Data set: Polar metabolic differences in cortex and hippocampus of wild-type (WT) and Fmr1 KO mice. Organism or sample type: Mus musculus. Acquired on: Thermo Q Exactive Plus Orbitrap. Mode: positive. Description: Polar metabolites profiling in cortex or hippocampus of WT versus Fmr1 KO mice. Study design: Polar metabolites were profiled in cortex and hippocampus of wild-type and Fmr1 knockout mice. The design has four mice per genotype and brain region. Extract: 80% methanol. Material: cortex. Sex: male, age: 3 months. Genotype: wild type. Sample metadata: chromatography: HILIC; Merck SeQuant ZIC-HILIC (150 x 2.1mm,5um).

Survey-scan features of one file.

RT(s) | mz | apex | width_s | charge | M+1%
416 | 116.065 | 3.6e5 | 22 | - | -
416 | 714.423 | 2.6e5 | 24 | - | -
416 | 689.201 | 2.3e5 | 35 | - | -
416 | 689.125 | 2.1e5 | 14 | - | -
416 | 98.060 | 1.3e5 | 14 | - | -
416 | 940.779 | 1.3e5 | 32 | 2 | 168
416 | 385.219 | 1.3e5 | 6 | - | -
416 | 211.105 | 1.1e5 | 12 | - | -
416 | 218.114 | 1.0e5 | 20 | - | -
416 | 200.093 | 9.6e4 | 17 | - | -
418 | 940.983 | 6.0e5 | 10 | - | -
418 | 681.765 | 3.6e5 | 10 | - | -
418 | 171.096 | 3.6e5 | 39 | - | -
418 | 129.139 | 3.0e5 | 63 | - | -
418 | 941.080 | 2.8e5 | 17 | - | -
418 | 116.064 | 2.1e5 | 19 | - | -
418 | 116.079 | 1.7e5 | 20 | - | -
418 | 120.053 | 1.4e5 | 14 | - | -
418 | 90.055 | 1.3e5 | 39 | - | -
418 | 422.239 | 8.6e4 | 13 | - | -
419 | 247.165 | 5.3e5 | 20 | - | -
419 | 688.970 | 4.5e5 | 16 | - | -
419 | 116.077 | 3.4e5 | 13 | - | -
419 | 163.053 | 2.4e5 | 26 | - | -
421 | 116.076 | 6.4e5 | 6 | - | -
421 | 155.047 | 6.3e5 | 207 | - | -
421 | 166.058 | 4.8e5 | 17 | - | -
421 | 714.327 | 2.5e5 | 14 | - | -
421 | 121.065 | 2.2e5 | 22 | - | -
421 | 749.942 | 1.8e5 | 27 | - | -
421 | 92.058 | 1.3e5 | 13 | - | -
422 | 250.051 | 6.7e5 | 48 | - | -
422 | 95.050 | 5.3e5 | 17 | - | -
422 | 746.468 | 2.7e5 | 20 | - | -
422 | 133.061 | 1.1e5 | 12 | - | -
422 | 110.072 | 1.1e5 | 23 | - | -
424 | 374.239 | 4.8e5 | 16 | - | -
424 | 369.213 | 2.7e5 | 23 | - | -
424 | 639.903 | 2.3e5 | 7 | - | -
424 | 118.123 | 1.4e5 | 26 | - | -
